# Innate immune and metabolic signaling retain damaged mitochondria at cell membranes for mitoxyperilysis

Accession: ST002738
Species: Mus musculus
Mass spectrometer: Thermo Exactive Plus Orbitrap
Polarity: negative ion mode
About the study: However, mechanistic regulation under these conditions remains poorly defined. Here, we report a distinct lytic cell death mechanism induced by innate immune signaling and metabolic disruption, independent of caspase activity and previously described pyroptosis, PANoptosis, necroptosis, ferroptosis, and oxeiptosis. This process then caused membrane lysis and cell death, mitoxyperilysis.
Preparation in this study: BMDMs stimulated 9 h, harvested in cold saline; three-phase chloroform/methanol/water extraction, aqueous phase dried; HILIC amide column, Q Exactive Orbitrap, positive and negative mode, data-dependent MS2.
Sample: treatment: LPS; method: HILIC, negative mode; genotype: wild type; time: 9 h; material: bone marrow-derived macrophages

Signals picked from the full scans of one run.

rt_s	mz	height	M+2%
971	79.9556	4.3e5	-
973	136.0071	9.8e5	-
973	379.0503	9.5e5	-
973	387.0819	9.4e5	-
973	322.0692	8.3e5	-
973	637.1352	7.9e5	-
973	306.0743	7.4e5	-
973	91.6332	6.4e5	-
973	231.9784	3.3e5	-
973	81.7178	3.0e5	-
973	81.9522	1.6e5	-
976	258.1456	5.3e5	-
976	707.0653	3.9e5	-
978	269.1117	8.1e5	-
978	351.1154	2.0e5	-
980	234.9758	6.1e5	-
980	144.0246	2.2e5	-
980	140.9817	8.1e4	-
982	89.0243	9.8e5	-
982	363.9852	7.2e5	-
982	609.9963	7.0e5	-
982	200.9727	6.6e5	-
982	251.1037	5.9e5	-
982	826.0238	5.9e5	-
982	276.1023	3.6e5	-
982	839.0508	3.3e5	-
982	253.0864	3.3e5	-
982	236.9713	2.4e5	-
982	210.9282	1.8e5	-
982	125.9003	1.8e5	-
982	141.0492	9.4e4	-
982	283.9791	8.7e4	-
985	702.0290	2.7e5	-
985	338.9373	2.3e5	-
985	101.0607	2.0e5	-
985	430.9692	1.7e5	-
985	94.9251	7.4e4	-
987	255.0962	1.1e6	-
987	259.1297	9.6e5	-
987	267.0986	8.5e5	-
987	349.1019	7.9e5	-
987	381.1258	4.4e5	-
987	208.9310	3.7e5	-
987	756.0444	3.5e5	-
987	785.0213	3.3e5	-
987	744.0193	2.7e5	-
987	99.0063	2.6e5	-
987	374.0057	2.2e5	-
987	363.1149	2.2e5	-
987	433.1184	1.8e5	-
987	85.0293	1.7e5	-
987	140.0086	1.2e5	-
989	289.0806	9.9e5	-
989	527.9908	8.1e5	-
989	244.1302	5.5e5	-
989	538.0198	3.7e5	-
989	326.1333	3.6e5	-
989	374.0143	3.1e5	-
989	195.0509	2.2e5	-
989	691.1906	1.8e5	-
989	420.9400	1.7e5	-
989	214.0157	1.6e5	-
989	463.1286	1.6e5	-
989	293.1142	1.5e5	-
989	141.0508	1.1e5	-
991	211.0825	1.0e6	-
991	285.1066	6.1e5	-
991	774.9975	5.9e5	-
991	124.0073	3.7e5	-
991	143.0235	3.4e5	-
991	797.5467	3.4e5	-
991	577.5506	1.6e5	-
991	140.9710	1.5e5	-
994	286.0603	1.0e6	-
994	881.0539	8.8e5	-
994	867.0260	7.0e5	-
994	480.9843	5.6e5	-
994	203.1039	5.5e5	-
994	783.0295	4.8e5	-
994	141.0351	4.4e5	-
994	143.9914	3.6e5	-
994	867.5277	3.0e5	-
994	390.0008	2.1e5	-
994	140.9738	2.0e5	-
994	348.9661	1.7e5	-
994	72.0719	6.4e4	-
996	82.0031	4.1e5	-
996	856.0078	3.3e5	-
996	67.6220	9.0e4	-
996	647.0527	8.7e4	-
996	387.2271	8.6e4	-
996	305.1635	6.2e4	-
998	73.0291	5.5e5	-
998	857.0018	4.5e5	-
998	155.0327	2.8e5	-
998	529.9878	2.8e5	-
998	880.5534	1.7e5	-
998	340.9343	1.7e5	-
998	342.2004	1.7e5	-
998	65.0838	1.5e5	-
